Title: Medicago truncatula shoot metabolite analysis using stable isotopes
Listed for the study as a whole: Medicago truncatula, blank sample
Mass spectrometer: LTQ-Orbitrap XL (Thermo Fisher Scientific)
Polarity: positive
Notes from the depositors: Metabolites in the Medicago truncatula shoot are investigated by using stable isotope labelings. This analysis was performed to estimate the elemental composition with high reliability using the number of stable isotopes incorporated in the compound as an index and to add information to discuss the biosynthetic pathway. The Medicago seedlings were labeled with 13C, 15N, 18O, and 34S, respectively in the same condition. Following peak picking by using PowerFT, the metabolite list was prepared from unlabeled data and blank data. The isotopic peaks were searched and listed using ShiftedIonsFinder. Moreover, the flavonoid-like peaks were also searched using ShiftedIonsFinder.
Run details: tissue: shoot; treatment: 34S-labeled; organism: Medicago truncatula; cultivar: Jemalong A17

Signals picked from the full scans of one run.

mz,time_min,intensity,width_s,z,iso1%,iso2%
581.189,23.75,3.4e5,8,-,-,-
340.233,23.75,3.3e5,10,-,-,-
310.071,23.75,2.5e5,8,-,-,-
1137.571,23.75,1.6e5,8,1,63,-
245.092,23.75,1.4e5,10,-,-,-
194.545,23.75,1.3e5,10,-,-,-
174.031,23.75,1.2e5,10,-,-,-
640.297,23.75,1.2e5,8,-,-,-
375.050,23.75,1.2e5,10,-,-,-
639.267,23.75,9.9e4,8,-,-,-
428.213,23.79,4.8e5,8,-,-,-
404.156,23.79,2.9e5,10,1,19,-
291.092,23.79,1.5e5,8,-,-,-
727.320,23.79,1.3e5,8,-,-,-
108.356,23.79,1.3e5,13,-,-,-
409.111,23.79,1.1e5,8,-,-,-
490.229,23.82,5.8e5,8,1,24,-
371.207,23.82,5.3e5,8,1,20,-
473.202,23.82,3.5e5,8,1,24,-
209.154,23.82,3.0e5,18,1,15,-
207.138,23.82,2.8e5,8,-,-,-
507.080,23.82,2.7e5,13,2,41,-
495.184,23.82,1.9e5,8,1,20,-
425.202,23.82,1.7e5,8,-,-,-
225.149,23.82,1.6e5,8,-,-,-
393.176,23.82,1.3e5,13,-,-,-
393.189,23.82,1.3e5,11,-,-,-
638.209,23.82,1.1e5,10,-,-,-
643.403,23.82,1.1e5,8,-,-,-
447.223,23.82,1.1e5,17,-,-,-
492.074,23.86,1.8e5,13,2,40,-
556.193,23.86,1.5e5,13,1,27,-
961.226,23.89,4.1e5,11,1,47,17
607.333,23.89,1.3e5,11,-,-,-
477.140,23.89,1.0e5,9,-,-,-
931.215,23.93,1.9e5,11,1,43,-
609.256,23.93,1.8e5,9,-,-,-
608.292,23.93,1.3e5,9,-,-,-
1253.581,23.93,1.2e5,14,-,-,-
422.166,23.93,1.1e5,9,-,-,-
492.244,23.97,3.5e5,9,1,20,-
712.289,23.97,1.7e5,9,2,79,-
254.066,23.97,1.5e5,9,-,-,-
497.200,23.97,1.3e5,11,1,26,-
521.332,23.97,1.2e5,9,-,-,-
363.165,23.97,1.1e5,9,-,-,-
398.202,23.97,1.1e5,9,-,-,-
975.481,23.97,1.1e5,9,-,-,-
410.202,23.97,1.0e5,11,-,-,-
723.288,24.01,5.3e5,13,1,37,7
505.135,24.01,4.7e5,9,1,25,-
458.239,24.01,4.3e5,9,1,23,-
373.222,24.01,2.8e5,9,-,-,-
319.103,24.01,1.7e5,9,-,-,-
713.303,24.05,3.3e5,11,1,44,-
753.167,24.05,1.3e5,9,1,44,-
516.198,24.05,1.1e5,9,-,-,-
682.262,24.09,3.0e5,10,1,39,17
987.445,24.09,2.2e5,8,1,55,14
405.130,24.09,1.9e5,8,-,-,-
704.243,24.09,1.1e5,8,-,-,-
175.148,24.12,6.5e5,17,-,-,-
395.192,24.12,4.9e5,12,1,20,-
193.159,24.12,3.9e5,10,1,11,-
377.181,24.12,3.6e5,12,1,18,-
563.140,24.12,2.9e5,8,1,29,-
412.218,24.12,2.4e5,10,1,19,-
417.174,24.12,2.3e5,12,-,-,-
346.045,24.12,1.7e5,10,-,-,-
359.170,24.12,1.5e5,12,1,22,-
393.116,24.15,6.4e5,8,1,17,-
205.044,24.15,4.5e5,8,2,16,-
542.214,24.15,2.1e5,12,1,34,-
793.341,24.15,1.7e5,10,1,50,-
335.113,24.15,1.2e5,8,1,21,-
335.160,24.18,6.5e5,10,1,17,-
377.135,24.18,5.4e5,8,1,18,-
973.465,24.18,4.2e5,10,1,55,-
1135.555,24.18,3.9e5,8,1,55,-
1105.508,24.18,2.9e5,8,1,59,21
519.332,24.18,1.7e5,8,-,-,-
572.231,24.18,1.7e5,8,2,51,-
681.385,24.18,1.5e5,8,1,37,-
357.142,24.18,1.2e5,10,-,-,-
182.081,24.18,1.1e5,10,-,-,-
1253.581,24.22,5.7e5,10,1,70,26
646.268,24.22,4.5e5,8,2,67,-
1270.608,24.22,2.5e5,10,1,70,27
1121.539,24.22,2.3e5,10,1,68,36
535.145,24.22,1.9e5,10,1,22,-
843.438,24.22,1.4e5,10,-,-,-
1275.563,24.22,1.2e5,8,1,52,-
687.264,24.22,1.2e5,10,1,34,-
682.281,24.22,1.2e5,26,-,-,-
372.632,24.22,1.1e5,10,2,40,-
306.191,24.25,6.4e5,8,1,15,-
253.144,24.25,5.5e5,8,1,14,-
783.178,24.25,4.6e5,10,1,36,29
799.172,24.25,4.2e5,10,1,45,-
271.154,24.25,3.0e5,8,1,15,-
